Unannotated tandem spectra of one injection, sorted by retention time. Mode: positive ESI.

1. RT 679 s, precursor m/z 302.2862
103.079 11
104.070 30
131.124 24
132.081 92
158.152 14
173.117 14
183.143 21
201.169 100
202.127 45
246.287 18

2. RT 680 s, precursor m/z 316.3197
102.122 47
118.152 24
146.107 100
158.193 39
215.182 63
216.175 46
228.250 63
272.308 55
284.301 25
299.345 19

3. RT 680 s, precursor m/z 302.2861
103.113 14
104.121 31
131.126 24
132.135 96
158.172 16
173.137 12
183.170 21
201.177 100
202.135 42
246.253 19

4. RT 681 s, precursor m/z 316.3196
106.102 100
118.096 1
146.131 3
215.197 2
216.174 3
271.281 1
284.331 1

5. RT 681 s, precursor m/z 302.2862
103.083 15
104.077 36
131.125 26
132.091 100
158.147 16
173.144 14
183.134 23
201.134 100
202.149 49
246.259 18

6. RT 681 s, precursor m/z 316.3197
102.119 2
106.088 100
106.995 1
146.172 3
158.205 1
215.248 1
216.173 2
228.271 2
272.300 3
284.281 1

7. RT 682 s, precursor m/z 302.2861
103.095 15
104.109 34
131.089 27
132.089 100
158.147 18
173.125 11
176.169 13
183.130 20
201.151 88
202.149 44

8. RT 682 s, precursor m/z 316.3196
102.124 6
106.092 100
107.063 1
146.184 3
158.112 1
215.202 2
216.189 2

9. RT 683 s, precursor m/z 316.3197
102.125 12
106.103 100
107.122 1
146.118 3
158.200 1
215.259 2
216.168 2

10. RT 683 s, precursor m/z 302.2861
103.137 15
104.108 37
131.140 26
132.129 100
150.126 10
158.181 16
176.196 12
183.162 19
201.189 87
202.175 37

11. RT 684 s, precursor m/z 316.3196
106.133 100
107.145 1
146.111 3
216.218 2
271.289 1

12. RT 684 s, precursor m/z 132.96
87.068 8
88.123 1
88.969 100
90.023 3
101.128 12

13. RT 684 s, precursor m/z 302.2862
103.092 13
104.111 33
131.120 27
132.115 100
158.149 15
176.160 13
183.143 15
201.159 80
202.172 34
246.302 15

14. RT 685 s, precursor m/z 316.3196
102.096 16
106.107 100
107.109 2
146.097 2
215.264 2
216.195 2
228.273 1
270.339 1
271.112 1
299.350 21

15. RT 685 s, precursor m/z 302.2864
103.109 14
104.088 34
131.128 30
132.101 100
158.118 17
173.162 12
183.166 21
201.155 91
202.155 45
246.279 16

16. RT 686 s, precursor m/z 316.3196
106.132 100
215.245 1
228.255 1
270.246 1
271.288 1

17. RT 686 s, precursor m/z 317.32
102.204 3
106.176 21
272.453 4
298.688 100

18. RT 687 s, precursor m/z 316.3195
106.128 100
107.120 2
146.102 2
158.206 1
215.238 2
270.304 2
271.241 1
284.280 2
285.263 2
299.371 28

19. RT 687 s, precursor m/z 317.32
102.207 3
106.189 19
272.400 4
298.675 100

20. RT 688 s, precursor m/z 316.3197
107.103 69
134.174 24
146.142 95
215.184 67
258.306 44
271.277 100
284.320 47
285.356 34
302.169 29
307.966 29

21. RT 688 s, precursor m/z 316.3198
102.136 18
106.119 100
107.056 2
146.087 3
158.189 3
216.201 3
258.322 3
271.192 4
273.336 3
284.239 3

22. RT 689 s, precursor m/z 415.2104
119.123 100
127.021 5
133.069 13
247.150 8
259.122 5
277.161 10
279.176 7
295.185 35
340.392 4
397.353 10

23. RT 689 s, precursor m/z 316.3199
106.139 100
146.160 5
158.160 2
257.281 1
260.265 2
270.320 4
274.336 1
284.322 5
285.223 2
289.156 1

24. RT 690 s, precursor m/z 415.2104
119.107 100
127.074 5
133.103 12
151.058 3
247.154 8
259.144 5
277.187 11
279.191 5
295.215 35
397.396 8

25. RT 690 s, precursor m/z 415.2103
119.108 100
127.025 6
133.075 14
247.126 7
259.148 5
277.150 10
279.127 6
295.169 35
302.242 4
397.368 8

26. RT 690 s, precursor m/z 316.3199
146.144 100
158.120 43
215.242 40
228.148 42
258.312 37
259.301 45
271.181 72
273.319 70
284.168 79
285.246 51

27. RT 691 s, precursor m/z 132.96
86.068 1
87.013 8
87.992 1
88.936 100
90.022 4
101.010 23
105.060 14
118.897 1

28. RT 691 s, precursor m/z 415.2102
119.108 100
127.040 6
133.107 13
151.173 4
247.108 7
277.149 11
279.202 6
295.173 36
302.235 6
397.382 11

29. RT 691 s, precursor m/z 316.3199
106.117 100
215.263 8
216.141 9
256.082 8
270.232 11
271.215 20
273.340 17
274.328 6
284.206 18
285.165 13

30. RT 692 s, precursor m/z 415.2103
119.106 100
127.053 6
133.073 12
247.145 8
259.137 5
277.133 11
279.280 6
295.186 40
302.260 6
397.368 12

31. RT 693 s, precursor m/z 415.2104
119.121 100
127.032 6
133.100 13
247.135 7
259.222 5
277.204 13
279.200 5
295.232 33
302.270 8
397.408 13

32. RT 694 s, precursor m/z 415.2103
119.124 100
133.087 13
247.157 7
277.194 11
279.186 6
295.216 37
302.267 9
359.238 12
369.302 5
397.388 18

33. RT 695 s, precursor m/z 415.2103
119.095 100
127.075 6
133.090 13
247.157 8
277.154 11
279.284 7
295.206 35
302.255 7
359.218 17
397.421 17

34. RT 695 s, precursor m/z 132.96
86.888 6
88.956 100
89.992 1
101.088 17
105.060 12
119.095 1

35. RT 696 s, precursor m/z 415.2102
119.121 100
133.097 14
247.161 7
277.173 12
279.170 6
295.190 37
301.208 6
302.242 14
359.240 16
397.417 21

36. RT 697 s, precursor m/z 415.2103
119.105 100
133.071 14
247.132 9
277.169 12
295.187 36
302.228 12
359.206 16
369.249 7
396.469 27
397.377 25

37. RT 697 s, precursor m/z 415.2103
119.085 100
133.063 15
277.168 11
295.173 37
302.237 13
356.413 10
359.225 21
369.198 10
383.358 8
397.384 29

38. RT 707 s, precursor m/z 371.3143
111.124 13
129.098 43
147.092 35
241.192 33
259.253 100
283.231 2
311.078 11
339.295 25
353.328 5
355.185 4

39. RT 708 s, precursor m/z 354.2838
119.112 1
163.161 2
175.138 100
308.329 1
309.363 1
310.335 1
322.341 2
337.374 26

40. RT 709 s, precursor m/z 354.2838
103.123 100
175.108 92
337.302 23

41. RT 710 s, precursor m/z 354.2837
103.108 100
119.053 2
163.133 2
175.103 88
309.361 1
335.366 1
337.216 27

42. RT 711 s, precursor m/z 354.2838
103.100 100
119.106 1
175.117 93
311.300 1
322.183 1
337.248 31

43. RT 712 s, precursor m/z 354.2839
103.140 100
175.142 99
308.364 1
309.291 1
310.316 1
322.235 1
337.233 30

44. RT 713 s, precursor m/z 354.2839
163.194 1
175.124 100
308.300 1
309.354 2
310.254 1
311.271 1
322.290 2
335.336 1
337.341 29

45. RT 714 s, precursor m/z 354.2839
103.127 100
163.180 2
175.091 92
308.312 1
309.328 2
310.278 1
311.365 2
322.315 1
337.354 24

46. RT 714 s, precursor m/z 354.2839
103.103 100
119.072 2
163.089 2
175.114 97
267.076 1
308.320 2
309.304 2
311.240 1
336.407 5
337.267 25

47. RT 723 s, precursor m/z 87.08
55.033 100
57.035 13
59.070 2
69.056 16

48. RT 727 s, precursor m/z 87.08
55.058 100
57.040 16
59.098 2
69.067 14

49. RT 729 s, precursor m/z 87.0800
55.068 100
57.078 17
59.146 3
69.095 12

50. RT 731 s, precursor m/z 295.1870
183.060 19
232.899 100
238.226 6
245.253 6
251.074 13
263.282 28
264.242 14
265.186 16
267.274 7
277.248 29

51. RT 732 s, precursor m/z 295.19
183.110 15
232.889 100
233.942 6
238.190 7
251.175 11
252.153 6
263.175 23
264.152 12
265.172 17
277.211 26

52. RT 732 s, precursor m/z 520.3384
185.119 1
258.239 1
443.370 1
502.415 100
503.061 54

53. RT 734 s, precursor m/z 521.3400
443.480 2
503.514 100
504.317 3

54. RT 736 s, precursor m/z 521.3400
185.142 3
258.251 1
461.354 1
502.652 100
503.419 36
504.156 2

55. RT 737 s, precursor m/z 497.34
184.228 100
185.094 9
478.447 44
479.396 36
480.057 2

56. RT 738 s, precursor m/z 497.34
184.099 100
185.069 14
478.395 59
479.376 51
480.003 2

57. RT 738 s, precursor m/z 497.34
184.091 100
185.099 14
478.459 59
479.423 56
480.049 2

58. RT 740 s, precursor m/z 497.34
185.187 4
478.654 100
479.520 55
480.262 2

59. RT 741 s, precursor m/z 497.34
185.126 5
258.220 1
478.682 100
479.584 62

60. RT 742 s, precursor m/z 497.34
184.134 81
185.132 9
258.327 1
479.406 100
480.043 4

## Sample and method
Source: Homo sapiens
Mass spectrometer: LTQ Orbitrap Velos (Thermo Scientific)
Run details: material: maternal plasma
Study: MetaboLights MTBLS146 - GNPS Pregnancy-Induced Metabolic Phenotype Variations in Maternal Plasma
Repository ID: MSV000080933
